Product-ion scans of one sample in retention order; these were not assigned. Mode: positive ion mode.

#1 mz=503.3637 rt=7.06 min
{"peaks": [[103.0420,49],[121.0710,50],[128.0340,53],[162.1369,52],[181.0976,53],[184.0063,55],[185.0215,47],[187.0631,46],[205.1410,46],[210.1447,47],[216.0729,65],[217.1408,48],[233.1976,75],[242.0651,53],[254.1447,50],[270.3196,221],[270.9120,53],[275.1358,48],[303.1690,51],[339.2141,49],[352.3130,49],[369.2188,48],[370.2010,50],[386.2941,47],[416.1552,50],[487.3313,51],[501.3699,85],[503.3639,1000]]}

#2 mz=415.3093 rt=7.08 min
{"peaks": [[80.9502,35],[95.0918,37],[119.0539,35],[127.9573,29],[134.9928,30],[158.9983,41],[166.1195,32],[179.1381,32],[189.1676,30],[200.0365,36],[203.0249,31],[295.1946,37],[310.3123,30],[320.2120,29],[321.2195,32],[322.2535,29],[331.2181,34],[331.7355,31],[332.9023,29],[335.1839,39],[336.1898,30],[337.2092,48],[339.8253,34],[346.1979,33],[348.2314,29],[360.1459,29],[374.7080,33],[415.3102,1000]]}

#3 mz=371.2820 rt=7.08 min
{"peaks": [[95.0875,65],[123.1210,57],[128.9915,57],[135.1169,74],[145.1058,59],[147.1226,164],[149.1328,67],[175.1583,124],[185.0645,57],[197.1165,55],[201.1711,57],[216.2304,61],[223.1451,89],[224.1409,65],[245.0359,61],[247.2370,63],[264.2298,60],[269.0694,60],[286.0766,55],[295.2057,56],[300.1167,60],[324.3293,321],[324.3909,63],[325.3341,66],[329.2132,55],[333.7624,61],[369.3884,119],[371.2824,1000]]}

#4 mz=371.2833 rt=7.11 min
{"peaks": [[63.9166,58],[85.1050,68],[95.0907,119],[96.9560,57],[97.1024,69],[108.0654,58],[108.0893,63],[121.1050,81],[135.1199,90],[141.0077,70],[147.1212,87],[149.1463,66],[155.1098,62],[157.1091,60],[161.1562,66],[185.0177,74],[196.1116,84],[205.2003,89],[211.0849,56],[232.2421,61],[242.1731,69],[257.2393,67],[311.2988,72],[323.8721,81],[324.3328,323],[325.3350,65],[340.1333,66],[371.2814,1000]]}

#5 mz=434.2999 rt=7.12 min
{"peaks": [[80.9789,88],[95.0929,111],[98.9864,92],[102.0475,108],[107.0203,96],[109.1094,121],[120.0134,550],[122.0044,89],[150.0618,156],[163.1559,88],[178.0584,96],[179.0410,1000],[181.0437,143],[184.8915,98],[196.0668,137],[200.2428,244],[205.0858,223],[206.0497,87],[209.9111,87],[259.0693,104],[270.3169,101],[280.2694,136],[304.0762,88],[314.2733,142],[326.2751,331],[327.2737,169],[358.2498,205],[432.2959,118]]}

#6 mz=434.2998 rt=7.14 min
{"peaks": [[89.0633,80],[95.0910,78],[105.0085,84],[120.0135,91],[127.9395,74],[133.0300,124],[134.0477,74],[140.1217,75],[147.1214,76],[155.0183,119],[179.0408,1000],[179.1501,85],[180.0432,134],[186.2347,79],[197.0565,75],[200.2449,131],[202.0237,76],[205.0925,203],[219.2548,73],[258.9095,75],[270.3182,148],[302.8160,84],[313.2762,78],[326.2713,185],[330.2409,87],[358.2438,89],[359.2521,87],[397.1560,73]]}

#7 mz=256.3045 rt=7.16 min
{"peaks": [[78.8819,96],[83.0509,120],[90.9700,96],[95.0861,124],[103.0641,100],[107.0532,99],[115.9686,85],[116.0583,106],[140.9968,90],[146.9875,81],[159.9799,92],[167.0843,79],[172.2105,85],[174.1489,97],[175.9451,109],[185.1106,100],[186.2249,89],[187.2288,90],[191.1797,96],[197.0481,79],[205.0238,112],[212.0732,90],[215.8887,85],[216.1166,85],[236.0961,81],[242.0215,109],[254.1244,86],[256.3016,1000]]}

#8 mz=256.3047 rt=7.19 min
{"peaks": [[97.9962,77],[103.9763,76],[105.0370,82],[107.0841,77],[109.0638,84],[116.9703,73],[116.9896,79],[122.0572,77],[123.1335,71],[127.9980,72],[137.9630,73],[142.1597,130],[144.1360,82],[144.1769,173],[146.1453,72],[149.0771,94],[152.0651,94],[155.9974,93],[162.9859,77],[163.0798,131],[183.0126,83],[187.2343,71],[188.9546,80],[202.0943,94],[207.0612,72],[233.0822,84],[235.0650,79],[256.3041,1000]]}

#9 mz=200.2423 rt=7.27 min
{"peaks": [[85.1087,8],[92.0577,8],[96.9409,8],[109.0389,10],[110.9820,9],[114.1282,20],[116.1464,253],[117.1477,44],[200.2415,1000]]}

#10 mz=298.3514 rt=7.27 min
{"peaks": [[83.0364,46],[93.0694,82],[93.9093,60],[102.1379,46],[107.0914,52],[109.1058,89],[112.9951,46],[123.1180,46],[130.9155,56],[133.1103,46],[136.0690,55],[149.9472,50],[151.1154,45],[155.0934,58],[158.9984,52],[169.1049,49],[177.1310,57],[186.2249,796],[187.2241,77],[190.0244,45],[202.0378,52],[209.1343,45],[264.0427,50],[279.0965,47],[280.1269,52],[280.2899,57],[295.8894,54],[298.3523,1000]]}

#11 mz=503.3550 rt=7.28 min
{"peaks": [[84.0466,92],[91.0554,258],[99.0468,108],[112.0757,90],[113.0670,91],[116.0730,842],[117.0747,158],[120.0560,108],[120.0873,100],[121.0636,95],[136.0784,1000],[137.0818,301],[166.0975,120],[170.0989,102],[185.1323,92],[247.2143,137],[270.3228,153],[271.3209,104],[287.1705,100],[291.2290,91],[303.7956,99],[313.2503,88],[331.2255,146],[348.1018,90],[360.2982,115],[361.3024,127],[365.1885,95],[445.7920,92]]}

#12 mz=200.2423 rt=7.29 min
{"peaks": [[96.9395,18],[114.1318,12],[116.1460,261],[117.1488,30],[200.2416,1000]]}

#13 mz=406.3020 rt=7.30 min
{"peaks": [[91.0529,61],[95.0900,42],[109.1059,33],[110.0667,32],[119.0530,141],[123.0477,208],[123.1187,56],[130.1624,37],[135.1222,36],[136.0780,1000],[137.0827,57],[147.0486,143],[165.0578,671],[166.0632,37],[175.0078,33],[176.9856,33],[177.0120,32],[182.0839,291],[182.1121,60],[183.0889,44],[201.9784,35],[223.0562,33],[253.8299,36],[319.1964,40],[339.2249,34],[341.2416,33],[359.2464,32],[404.3400,69]]}

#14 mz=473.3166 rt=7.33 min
{"peaks": [[87.0469,37],[108.0861,42],[120.0821,62],[153.0618,39],[155.0751,37],[171.1453,36],[173.1332,197],[174.1404,86],[209.1343,36],[216.1049,48],[218.1597,51],[236.1683,41],[264.1573,41],[282.1833,37],[301.1429,37],[302.1394,52],[305.1726,36],[313.0568,37],[319.1993,36],[321.0700,38],[339.1919,37],[360.6594,45],[364.1871,41],[364.2318,45],[393.1240,88],[416.2788,60],[427.3045,43],[473.3154,1000]]}

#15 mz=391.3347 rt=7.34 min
{"peaks": [[117.9612,33],[119.0822,33],[123.0429,31],[149.0293,50],[170.1014,36],[171.1166,33],[183.0931,32],[185.0132,28],[185.0419,29],[189.0082,29],[189.1102,29],[190.9928,36],[192.0409,29],[207.1497,33],[222.1752,30],[269.0597,35],[271.1931,30],[274.7630,31],[280.1600,51],[326.3810,36],[327.2326,49],[335.1802,28],[348.2611,31],[356.2185,30],[362.0876,32],[389.2595,41],[389.3352,41],[391.3350,1000]]}

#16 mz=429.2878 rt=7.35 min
{"peaks": [[84.0830,32],[89.0614,31],[109.1052,45],[145.0185,56],[163.0949,28],[183.0931,27],[185.0591,26],[188.0783,28],[192.1428,34],[202.0925,28],[202.9116,25],[213.0794,30],[219.1516,26],[253.1841,28],[266.7010,26],[279.0598,25],[287.0020,39],[308.1487,28],[324.3287,126],[325.3275,74],[327.2650,27],[327.7219,28],[343.1902,28],[354.2142,30],[393.2200,27],[423.1872,27],[426.7564,28],[429.2893,1000]]}

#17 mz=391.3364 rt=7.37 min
{"peaks": [[67.9694,42],[112.9930,42],[113.0058,42],[124.9377,57],[135.0836,66],[136.0505,44],[149.0255,69],[159.0101,54],[173.1423,70],[177.0887,60],[178.0503,74],[178.0874,47],[200.2420,70],[203.8700,39],[217.1231,43],[237.0410,40],[244.7818,44],[245.2267,38],[284.1470,43],[286.1206,41],[291.0812,42],[311.1606,41],[360.2143,46],[370.2009,39],[371.2343,67],[373.1901,44],[389.2694,57],[391.3340,1000]]}

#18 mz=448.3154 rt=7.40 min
{"peaks": [[81.0758,118],[105.0065,153],[111.0868,148],[120.0140,291],[122.0303,293],[133.0363,140],[138.1031,151],[150.0568,115],[160.0441,183],[169.0869,135],[179.0410,1000],[180.0436,212],[181.0318,132],[182.9992,113],[185.0895,202],[190.1256,166],[196.0662,393],[205.0183,128],[236.1304,245],[280.1137,113],[327.2911,276],[340.2875,314],[341.2270,113],[372.2648,209],[373.2170,117],[388.2543,227],[388.3262,128],[389.2596,250]]}

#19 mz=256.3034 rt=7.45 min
{"peaks": [[80.0582,104],[84.1101,101],[84.9489,103],[84.9636,142],[87.0633,132],[93.0679,161],[95.0942,111],[96.0905,103],[97.1077,179],[105.0713,116],[114.1287,142],[135.1188,182],[142.1568,108],[144.1756,260],[171.0069,142],[180.0952,109],[184.0414,118],[185.1344,103],[186.2267,225],[187.2298,164],[191.9577,106],[195.1268,103],[198.1875,106],[203.0073,103],[210.0891,106],[213.0419,265],[217.0081,108],[256.3044,1000]]}

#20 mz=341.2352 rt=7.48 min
{"peaks": [[49.9996,128],[88.0753,188],[89.9093,114],[98.9763,135],[106.0660,178],[106.0901,257],[113.0582,124],[118.0862,114],[128.9777,114],[129.9798,130],[133.0824,112],[135.1219,118],[147.1173,133],[150.9001,112],[151.0930,159],[169.0502,126],[172.9926,141],[176.9878,116],[197.1620,126],[205.0717,114],[241.0602,128],[261.8694,124],[283.2668,120],[296.3333,116],[303.1958,130],[321.2161,128],[339.2258,120],[341.2330,1000]]}

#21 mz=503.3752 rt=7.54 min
{"peaks": [[79.0690,194],[87.0469,290],[99.0802,271],[108.0592,119],[108.0885,184],[115.0851,160],[117.0901,235],[140.9958,152],[157.1246,251],[159.1311,119],[169.1098,134],[174.1199,123],[177.0806,134],[185.0185,119],[187.0872,134],[195.9612,134],[200.2442,138],[228.1254,247],[258.0367,128],[264.2305,255],[270.3188,1000],[315.0856,148],[322.2212,138],[353.0813,146],[354.1129,132],[362.2009,134],[373.2817,123],[500.2857,140]]}

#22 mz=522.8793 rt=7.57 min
{"peaks": [[101.0678,786],[133.0963,511],[134.9834,664],[178.1359,534],[186.1272,985],[195.9388,519],[205.1288,527],[223.0409,550],[244.1938,557],[264.2441,580],[266.0809,611],[266.2982,496],[279.2055,626],[281.1786,611],[312.8488,649],[313.1982,672],[317.1899,618],[321.0267,496],[322.0426,634],[331.2130,1000],[371.2514,534],[389.2530,916],[417.1319,504],[441.8046,649],[447.3024,771],[447.4294,519],[463.8023,511],[503.3160,626]]}

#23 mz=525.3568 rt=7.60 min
{"peaks": [[133.0896,131],[139.9944,78],[162.0960,85],[169.0606,74],[172.0407,70],[178.1215,67],[183.1197,66],[184.1433,78],[194.1177,66],[195.1549,66],[206.0266,66],[222.0386,68],[233.0877,71],[233.1897,73],[239.0738,66],[273.1645,67],[314.2158,81],[327.2131,114],[350.9180,74],[367.2267,88],[371.8081,78],[373.2315,99],[389.2564,91],[447.2984,117],[449.3109,74],[464.2990,74],[522.3831,69],[525.3580,1000]]}

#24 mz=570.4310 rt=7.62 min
{"peaks": [[80.9518,469],[117.0581,426],[130.1648,562],[131.0857,395],[132.0776,457],[133.0871,1000],[135.1149,401],[177.1185,531],[205.1057,519],[221.1360,642],[229.0808,420],[229.1319,383],[245.1668,475],[261.1557,383],[262.8836,377],[274.1499,395],[287.2659,512],[288.2554,383],[313.2706,395],[328.2143,383],[343.2286,475],[344.1918,383],[355.1980,451],[381.2383,408],[426.1889,408],[508.3199,377],[513.3427,414],[526.9337,408]]}

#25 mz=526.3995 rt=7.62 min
{"peaks": [[89.0623,770],[97.1057,578],[102.0934,548],[103.9800,548],[133.0898,1000],[149.1519,519],[173.0328,519],[178.1161,481],[195.1186,489],[215.8823,489],[235.0125,496],[252.1661,489],[255.0943,593],[281.1351,467],[286.9272,548],[307.0846,496],[313.1916,682],[330.0824,474],[330.1365,578],[355.2086,489],[365.1945,652],[368.1297,563],[373.1928,541],[384.0807,526],[390.2841,511],[442.8201,489],[479.8243,578],[503.1374,467]]}

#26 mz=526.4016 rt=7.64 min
{"peaks": [[81.0735,503],[89.0646,542],[96.0477,470],[97.0379,503],[129.1312,457],[133.0876,693],[147.1268,444],[150.0368,483],[162.1312,464],[173.0771,706],[177.1177,1000],[182.1926,510],[189.1261,693],[190.1553,497],[190.1745,490],[195.1268,438],[221.1372,569],[233.0388,470],[234.1606,562],[256.1620,451],[283.1773,464],[293.1729,418],[294.1661,418],[318.1940,457],[327.2017,699],[365.1920,679],[367.2376,438],[441.3194,444]]}

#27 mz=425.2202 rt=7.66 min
{"peaks": [[81.9475,76],[107.0859,80],[109.0822,80],[117.0925,77],[129.9752,86],[133.0951,101],[133.9897,85],[191.1103,101],[207.1121,91],[210.9978,85],[211.0960,76],[250.1783,76],[250.9555,74],[255.0735,74],[271.0910,82],[281.1386,232],[301.1536,78],[309.1365,101],[324.3314,293],[337.2024,111],[355.2160,101],[365.1980,402],[366.2045,143],[367.2112,80],[369.1541,79],[422.3108,95],[423.2967,79],[425.2185,1000]]}

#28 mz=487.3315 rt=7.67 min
{"peaks": [[107.0530,34],[115.9981,43],[120.0792,33],[150.0953,36],[170.0103,37],[173.0955,34],[179.1416,37],[195.0770,35],[200.2452,36],[204.0624,36],[212.8208,41],[236.1261,33],[239.9473,40],[256.3118,36],[259.0271,35],[292.8397,35],[319.2056,33],[332.0793,36],[336.1010,40],[337.1221,36],[339.2299,33],[372.2526,35],[375.1923,58],[378.1799,38],[390.2134,36],[441.3100,36],[451.4578,39],[487.3320,1000]]}

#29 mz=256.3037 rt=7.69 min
{"peaks": [[98.9664,56],[101.9167,70],[103.1324,54],[109.1005,60],[116.1458,56],[117.9652,54],[120.0404,59],[129.0748,52],[134.0587,56],[144.1763,176],[149.0491,91],[166.9579,59],[172.2152,60],[172.9909,61],[175.0020,57],[179.0298,61],[181.0782,58],[186.2248,99],[186.9836,65],[200.9113,54],[202.8771,53],[212.8874,56],[215.1469,52],[215.8952,67],[216.0867,58],[216.1130,55],[241.9312,56],[256.3040,1000]]}

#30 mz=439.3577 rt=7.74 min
{"peaks": [[68.0282,48],[86.1013,91],[89.0596,85],[93.9398,49],[95.0886,76],[97.0712,50],[116.0731,1000],[117.0761,74],[124.0789,56],[126.0127,55],[129.0657,54],[133.0869,157],[155.1836,46],[156.9841,47],[157.0862,48],[176.9904,50],[177.1121,45],[185.0502,46],[190.1323,77],[191.1101,302],[196.0331,54],[205.0118,50],[209.1350,70],[239.1502,201],[242.1693,52],[296.2974,48],[426.8661,50],[437.2422,371]]}

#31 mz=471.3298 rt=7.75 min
{"peaks": [[101.0696,77],[103.0517,77],[104.0534,329],[116.0727,1000],[117.0748,113],[120.0827,95],[131.0561,107],[135.9364,72],[138.0533,158],[156.9940,91],[160.0146,73],[161.1305,73],[165.0872,73],[167.0864,77],[172.0535,77],[173.0954,78],[179.8712,78],[194.9575,74],[197.1396,84],[253.1297,72],[254.0983,71],[257.0887,90],[282.9376,92],[299.1663,94],[336.2210,79],[346.9482,98],[381.1178,78],[415.3107,96]]}

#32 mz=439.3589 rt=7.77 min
{"peaks": [[55.9449,35],[64.9487,32],[87.1023,36],[89.0589,35],[90.0638,36],[93.0709,48],[99.1187,35],[105.8531,33],[116.0727,1000],[117.0762,134],[133.0699,34],[149.0620,39],[153.0269,37],[163.1131,45],[174.9073,34],[181.1257,39],[191.1086,182],[200.2401,57],[204.9748,34],[212.9076,39],[226.1464,47],[241.0786,42],[264.1354,34],[266.1001,36],[296.2956,77],[324.2808,53],[437.2379,198],[437.2901,40]]}

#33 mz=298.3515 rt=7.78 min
{"peaks": [[83.0905,61],[85.1029,54],[87.0485,63],[91.0588,110],[95.0857,83],[102.1325,152],[106.0710,52],[107.0755,53],[109.1043,67],[115.0558,52],[119.0869,98],[123.0845,62],[136.1180,58],[143.1136,53],[148.1170,64],[152.9409,52],[161.1324,79],[164.0962,60],[175.1545,73],[179.9272,55],[184.2041,161],[186.2238,862],[187.2259,81],[194.1064,57],[203.8967,82],[214.2599,83],[224.1344,52],[298.3529,1000]]}

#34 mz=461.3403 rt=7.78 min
{"peaks": [[79.9445,49],[101.0596,44],[107.0493,73],[108.0424,48],[137.1419,41],[138.0553,308],[140.0718,47],[148.0348,42],[180.1414,48],[190.1243,71],[206.1205,66],[208.1365,103],[209.1243,55],[226.1461,56],[228.2741,53],[279.1022,46],[300.1298,43],[342.2443,82],[346.2747,49],[350.1543,71],[351.1692,48],[364.2862,425],[365.2906,150],[402.2694,139],[403.2780,53],[459.2988,56],[459.3417,45],[461.3412,1000]]}

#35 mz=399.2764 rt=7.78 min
{"peaks": [[107.0899,43],[116.9612,30],[118.9712,41],[167.0581,33],[178.9659,37],[181.0247,29],[187.0542,32],[190.9994,33],[205.0175,45],[208.0972,28],[209.0273,30],[215.2256,33],[221.8222,34],[281.9120,34],[285.1144,64],[286.1061,29],[296.3067,96],[297.3008,34],[319.1948,28],[339.2270,42],[339.2697,35],[340.0260,28],[343.7676,33],[350.9101,40],[353.2636,34],[381.1993,28],[397.2422,175],[399.2784,1000]]}

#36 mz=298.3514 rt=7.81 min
{"peaks": [[92.0574,50],[95.0837,61],[96.0808,50],[108.0920,40],[109.1016,114],[111.1240,44],[119.0840,55],[119.9576,40],[123.1175,38],[124.1231,39],[125.1440,38],[133.1075,42],[135.1189,63],[147.1147,40],[149.0159,46],[156.1011,39],[175.0571,46],[182.9715,44],[184.2159,93],[186.2267,741],[187.2250,243],[191.0115,52],[205.0288,48],[214.2531,42],[215.2547,40],[221.2215,79],[235.2479,38],[298.3520,1000]]}

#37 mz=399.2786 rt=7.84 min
{"peaks": [[105.0733,35],[110.9795,34],[143.0137,33],[148.0179,32],[169.0374,29],[178.9579,30],[184.0029,33],[185.0110,40],[192.0128,34],[193.0057,31],[202.8771,32],[247.1783,46],[262.1138,35],[266.0839,38],[285.1156,33],[285.1689,31],[291.1630,45],[296.3029,74],[307.0532,34],[311.1104,32],[321.0905,32],[327.2498,33],[328.1061,37],[349.2513,32],[379.3348,38],[397.2442,63],[397.4154,35],[399.2783,1000]]}

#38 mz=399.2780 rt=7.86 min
{"peaks": [[113.1172,40],[118.0946,59],[118.9675,43],[152.9994,36],[165.0727,48],[173.1266,38],[176.9954,36],[183.0570,41],[185.0233,40],[189.0018,49],[191.1102,56],[199.0811,42],[209.0731,48],[215.1466,43],[236.0891,39],[243.0700,41],[245.2411,45],[255.0749,36],[279.2381,44],[285.1115,37],[290.8222,45],[296.2969,95],[313.8368,41],[339.2333,39],[353.2689,40],[397.2405,58],[397.2670,42],[399.2776,1000]]}

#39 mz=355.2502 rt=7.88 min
{"peaks": [[95.0546,125],[100.0449,105],[109.1006,105],[123.1196,95],[124.1141,98],[138.0206,100],[144.0809,155],[150.0309,103],[153.0513,93],[154.0809,115],[161.0636,130],[165.0563,107],[183.0466,117],[203.1402,130],[215.0125,170],[218.0339,105],[220.8843,103],[238.1862,103],[242.2957,98],[266.3137,108],[285.1705,103],[286.1823,93],[297.2025,100],[303.1847,113],[321.0365,103],[324.3215,100],[331.2220,98],[355.2471,1000]]}

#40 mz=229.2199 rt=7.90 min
{"peaks": [[92.0516,509],[95.0993,609],[97.9879,664],[100.1086,473],[107.0857,582],[114.9522,455],[116.1456,755],[117.1504,464],[129.9229,446],[129.9727,618],[134.0724,509],[135.0542,582],[140.0505,645],[140.0670,500],[141.0761,655],[143.0896,436],[144.0924,482],[151.0146,509],[152.0644,545],[153.0765,1000],[154.0613,573],[156.0762,536],[162.1032,500],[166.9269,564],[185.0558,527],[196.9971,446],[206.0118,491],[214.1302,482]]}

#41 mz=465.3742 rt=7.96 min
{"peaks": [[59.9019,86],[86.0989,167],[87.1059,97],[116.0728,1000],[117.0756,258],[118.0794,103],[134.1044,90],[154.1129,96],[157.0211,92],[175.1594,86],[187.0402,118],[197.0778,135],[200.9193,89],[225.0508,143],[228.2716,87],[236.0003,86],[260.9379,137],[299.0620,165],[302.1436,95],[311.9830,87],[313.7872,91],[322.3134,100],[322.3753,92],[327.9938,100],[334.1460,147],[340.1903,109],[383.1960,116],[449.3051,94]]}

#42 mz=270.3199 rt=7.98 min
{"peaks": [[102.1290,37],[184.2086,48],[186.2247,385],[187.2272,49],[270.3196,1000]]}

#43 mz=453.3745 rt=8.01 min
{"peaks": [[86.0628,35],[86.0990,197],[116.0729,1000],[117.0767,63],[175.1202,31],[175.1649,31],[211.0264,37],[214.1681,34],[229.1512,38],[231.0644,37],[310.3142,101],[435.2186,35]]}

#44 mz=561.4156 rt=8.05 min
{"peaks": [[79.0599,287],[87.0472,542],[99.0832,578],[115.0782,530],[117.0929,1000],[141.0213,291],[145.0723,303],[157.1269,458],[175.1346,450],[200.2353,283],[200.2578,303],[216.1371,351],[228.1095,295],[233.1749,414],[238.0661,414],[264.1221,319],[270.0945,418],[305.2545,279],[308.2101,311],[309.1461,335],[326.1745,315],[366.1940,283],[367.2737,299],[478.9572,303],[483.2212,287],[501.3413,498],[504.2529,395],[504.3268,402]]}

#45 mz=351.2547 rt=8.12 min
{"peaks": [[116.9812,218],[131.0019,593],[139.0082,359],[140.9843,246],[143.0014,311],[151.0102,205],[152.9997,305],[155.0025,248],[155.0201,469],[159.0112,220],[167.0414,525],[169.0074,185],[169.0267,283],[170.9972,202],[174.9926,492],[176.9897,288],[181.0538,318],[184.9863,240],[185.0133,786],[186.2269,242],[187.0031,227],[187.0234,214],[189.0081,1000],[195.0180,196],[199.0060,475],[199.0291,225],[203.0288,225],[213.0484,194]]}

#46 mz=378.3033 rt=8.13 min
{"peaks": [[75.0641,145],[98.9661,149],[116.9743,264],[130.9982,169],[133.0865,138],[145.0137,169],[157.0160,158],[157.9803,134],[167.0396,152],[170.9981,303],[171.0307,174],[174.9932,328],[181.0532,319],[184.9837,211],[185.0114,154],[189.0085,325],[199.0264,305],[203.0157,316],[229.0499,182],[261.1046,172],[269.0983,180],[295.1311,205],[297.1360,154],[299.1538,161],[311.1943,374],[315.1494,198],[329.2063,215],[378.3017,1000]]}

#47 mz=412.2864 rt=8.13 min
{"peaks": [[81.0729,112],[102.0931,127],[111.0839,112],[119.0906,131],[121.0701,103],[139.0827,90],[145.0577,95],[149.0688,94],[151.1193,87],[156.0808,92],[167.1604,92],[168.8996,94],[183.8810,87],[188.0702,135],[189.0723,87],[200.2378,129],[231.0941,115],[231.2724,88],[240.2741,123],[241.1365,92],[243.1253,96],[252.1683,95],[290.9741,87],[298.2515,91],[299.1860,90],[317.1967,120],[367.3241,88],[412.2886,1000]]}

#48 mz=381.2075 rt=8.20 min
{"peaks": [[116.9753,419],[126.9687,220],[131.0010,309],[143.0017,203],[145.0169,292],[153.0206,191],[156.9824,233],[157.0152,368],[158.9965,435],[170.9964,657],[173.0119,406],[174.9925,1000],[176.9879,300],[181.0519,251],[184.9869,621],[185.0122,602],[187.0084,303],[189.0069,779],[191.0037,253],[195.0672,263],[199.0041,258],[199.0285,409],[201.0234,205],[203.0242,280],[213.0421,266],[299.1514,449],[317.1637,289],[339.2348,412]]}

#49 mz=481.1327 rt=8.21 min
{"peaks": [[116.0708,1000],[117.0737,282],[140.9908,261],[192.9271,263],[199.8885,269],[200.2440,333],[216.8947,327],[220.9316,290],[240.9107,366],[248.9127,267],[254.9295,267],[256.9334,379],[266.9587,290],[268.9417,369],[270.9298,329],[274.9464,329],[280.9666,284],[282.9605,460],[284.9646,793],[288.9654,282],[298.1490,294],[298.9878,278],[300.9675,294],[325.0042,307],[334.0063,271],[381.0697,424],[382.0833,304],[399.0876,292]]}

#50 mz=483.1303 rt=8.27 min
{"peaks": [[167.0712,221],[201.2501,193],[235.9038,196],[243.2327,180],[254.9320,319],[262.9461,196],[266.9189,192],[266.9563,232],[268.9385,448],[270.9486,221],[272.9372,319],[274.9374,182],[276.9337,190],[282.1123,185],[282.9527,203],[282.9641,193],[286.9564,213],[287.9941,190],[289.9686,185],[296.9759,195],[298.1526,285],[300.9710,185],[306.9636,237],[308.9486,161],[311.9545,219],[326.9978,259],[372.2226,180],[481.2640,1000]]}

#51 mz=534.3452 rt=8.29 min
{"peaks": [[95.0835,41],[103.0452,57],[121.0700,43],[130.1610,41],[144.9930,44],[187.0507,44],[213.0795,51],[222.1120,99],[246.9273,47],[262.1448,50],[277.1742,42],[304.9378,46],[312.1548,69],[322.2253,45],[326.3080,46],[366.1527,53],[422.2134,148],[423.2236,72],[432.3026,46],[436.2994,43],[438.2992,59],[477.3333,47],[478.2771,115],[478.3515,41],[497.2506,53],[531.3546,93],[532.3602,61],[534.3453,1000]]}

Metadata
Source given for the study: environmental samples
Instrument: maXis
Preparation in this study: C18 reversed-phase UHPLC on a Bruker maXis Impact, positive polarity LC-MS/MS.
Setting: cave
Material: bacterial isolate
Dataset: Cave Bacteria Metabolic Profiling
Accession: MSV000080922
